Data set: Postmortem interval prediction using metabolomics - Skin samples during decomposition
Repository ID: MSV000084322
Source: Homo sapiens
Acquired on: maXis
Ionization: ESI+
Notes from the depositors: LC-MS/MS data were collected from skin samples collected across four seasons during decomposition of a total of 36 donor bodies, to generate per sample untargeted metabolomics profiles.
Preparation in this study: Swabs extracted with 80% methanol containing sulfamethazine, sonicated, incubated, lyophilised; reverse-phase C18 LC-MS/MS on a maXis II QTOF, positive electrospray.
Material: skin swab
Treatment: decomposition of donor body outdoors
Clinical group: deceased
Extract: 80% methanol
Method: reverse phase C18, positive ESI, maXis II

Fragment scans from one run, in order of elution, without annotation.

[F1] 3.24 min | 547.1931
FAINT (<5%): m/z 283.164
MODERATE (5-25%): m/z 143.111	227.134	233.079	233.117	234.078	311.092	337.040	337.177	338.045	365.137	545.275
INTENSE (>25%): m/z 337.102	338.096

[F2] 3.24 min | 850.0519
MODERATE (5-25%): m/z 175.076	192.964	239.171	328.219	360.928	635.954	655.952	676.000	807.803	807.892	808.969	809.012
INTENSE (>25%): m/z 808.005	850.041

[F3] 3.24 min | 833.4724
MODERATE (5-25%): m/z 89.045	133.080	257.092	283.135	307.158	323.194	347.184	401.228	430.065	487.177	499.262	503.329	591.130
INTENSE (>25%): m/z 833.461

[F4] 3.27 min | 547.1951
FAINT (<5%): m/z 337.158	338.062	343.102
MODERATE (5-25%): m/z 181.039	233.080	338.103
INTENSE (>25%): m/z 337.102

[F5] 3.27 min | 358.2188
MODERATE (5-25%): m/z 105.043	189.131	209.047	224.073	235.127	241.152	257.214	258.071	279.116	339.187	339.210	356.247
INTENSE (>25%): m/z 163.078	358.222

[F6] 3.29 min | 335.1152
MODERATE (5-25%): m/z 149.063	208.047	249.050	286.076	295.056
INTENSE (>25%): m/z 105.036	160.996	178.998	197.010	207.054	230.069	231.032	267.054	285.061

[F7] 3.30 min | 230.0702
MODERATE (5-25%): m/z 178.997	211.145	212.033	212.094
INTENSE (>25%): m/z 99.048	105.032	145.018	150.038	150.062	163.034	197.000	213.102	215.025	225.062

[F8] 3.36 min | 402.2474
MODERATE (5-25%): m/z 163.074	205.070	231.084	233.007	233.048	233.077	273.054	311.174	321.138	349.208	371.079	380.252	400.316
INTENSE (>25%): m/z 402.251

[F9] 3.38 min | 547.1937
MODERATE (5-25%): m/z 233.083	338.113
INTENSE (>25%): m/z 337.104

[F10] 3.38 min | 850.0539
MODERATE (5-25%): m/z 164.955	175.115	235.146	236.934	246.933	347.135	431.913	563.984	675.956	675.987	807.907	808.985
INTENSE (>25%): m/z 807.990	850.059

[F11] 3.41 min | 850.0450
MODERATE (5-25%): m/z 154.991	165.054	171.083	175.987	209.128	236.953	239.136	251.167	377.126	675.980	808.916	808.995
INTENSE (>25%): m/z 808.003	850.046

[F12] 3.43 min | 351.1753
MODERATE (5-25%): m/z 171.061	179.002	209.035	224.124
INTENSE (>25%): m/z 191.109	235.088	277.094	292.114	293.108	307.151	324.026	331.211	333.292	351.180

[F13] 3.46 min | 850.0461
MODERATE (5-25%): m/z 148.050	208.969	227.927	317.948	348.986	503.845	543.917	563.958	655.716	675.983	807.910	808.989	809.031
INTENSE (>25%): m/z 807.986

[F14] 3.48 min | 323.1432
MODERATE (5-25%): m/z 129.092	149.132	153.062	165.075	181.057	184.111	215.122	233.076	235.135	243.128	283.259	289.067	321.158
INTENSE (>25%): m/z 323.143

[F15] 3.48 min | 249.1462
FAINT (<5%): m/z 233.094
MODERATE (5-25%): m/z 105.030	135.107	203.150	215.028	230.132
INTENSE (>25%): m/z 249.145

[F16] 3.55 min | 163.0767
INTENSE (>25%): m/z 105.038	163.075

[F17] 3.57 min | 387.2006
MODERATE (5-25%): m/z 99.047	105.039	131.072	160.945	177.109	246.063	268.171	291.210	311.214	351.258	370.253	385.133	385.223
INTENSE (>25%): m/z 387.201

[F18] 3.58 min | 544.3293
FAINT (<5%): m/z 527.289
MODERATE (5-25%): m/z 140.070	167.033	187.946	201.035	201.078	201.096	202.115	236.105	338.109	527.335	544.324
INTENSE (>25%): m/z 233.079	337.104

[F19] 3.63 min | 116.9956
INTENSE (>25%): m/z 116.052	117.074

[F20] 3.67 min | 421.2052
MODERATE (5-25%): m/z 98.959	103.036	105.000	106.039	116.987	193.088	396.112	397.238	403.221	404.286	421.210
INTENSE (>25%): m/z 98.983	149.051	212.102

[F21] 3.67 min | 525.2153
MODERATE (5-25%): m/z 149.036	160.090	225.141	244.161	249.111	281.089	287.097	295.212	297.158	315.073	337.117	523.231
INTENSE (>25%): m/z 149.062	297.135

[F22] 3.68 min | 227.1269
FAINT (<5%): m/z 173.092	211.083
MODERATE (5-25%): m/z 93.076	105.037	117.090	119.091	127.112	135.117	149.061	163.109	181.129	186.195	209.103
INTENSE (>25%): m/z 227.125

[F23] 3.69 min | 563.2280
FAINT (<5%): m/z 194.993	251.057	252.087	275.186	288.158	463.210	498.154	502.194
MODERATE (5-25%): m/z 249.090	249.116	292.100	338.098	366.093
INTENSE (>25%): m/z 337.103

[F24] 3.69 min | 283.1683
FAINT (<5%): m/z 173.094	247.242
MODERATE (5-25%): m/z 108.049	133.066	139.117	147.082	168.143	190.131	265.166	265.227	265.254
INTENSE (>25%): m/z 107.050	189.125	283.165

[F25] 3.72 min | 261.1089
MODERATE (5-25%): m/z 171.144	183.137	225.144	242.270
INTENSE (>25%): m/z 261.105

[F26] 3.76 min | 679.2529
FAINT (<5%): m/z 352.198
MODERATE (5-25%): m/z 335.184	338.110	365.042	366.134
INTENSE (>25%): m/z 337.107	365.136

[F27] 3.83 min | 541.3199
MODERATE (5-25%): m/z 131.049	133.089	197.062	199.203	213.096	216.132	270.942	303.165	330.114	337.101	390.131	435.211
INTENSE (>25%): m/z 215.129	523.314

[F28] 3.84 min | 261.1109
INTENSE (>25%): m/z 156.113	200.054	203.125	217.029	222.044	225.115	237.003	246.134

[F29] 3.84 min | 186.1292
MODERATE (5-25%): m/z 77.004	139.084	163.071	163.092	167.976	168.097
INTENSE (>25%): m/z 163.114	181.114	186.132

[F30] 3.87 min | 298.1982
MODERATE (5-25%): m/z 109.058	155.110	183.122	187.101	211.058	221.137	238.222	239.231	248.115	252.145	257.248	264.004	278.103
INTENSE (>25%): m/z 298.198
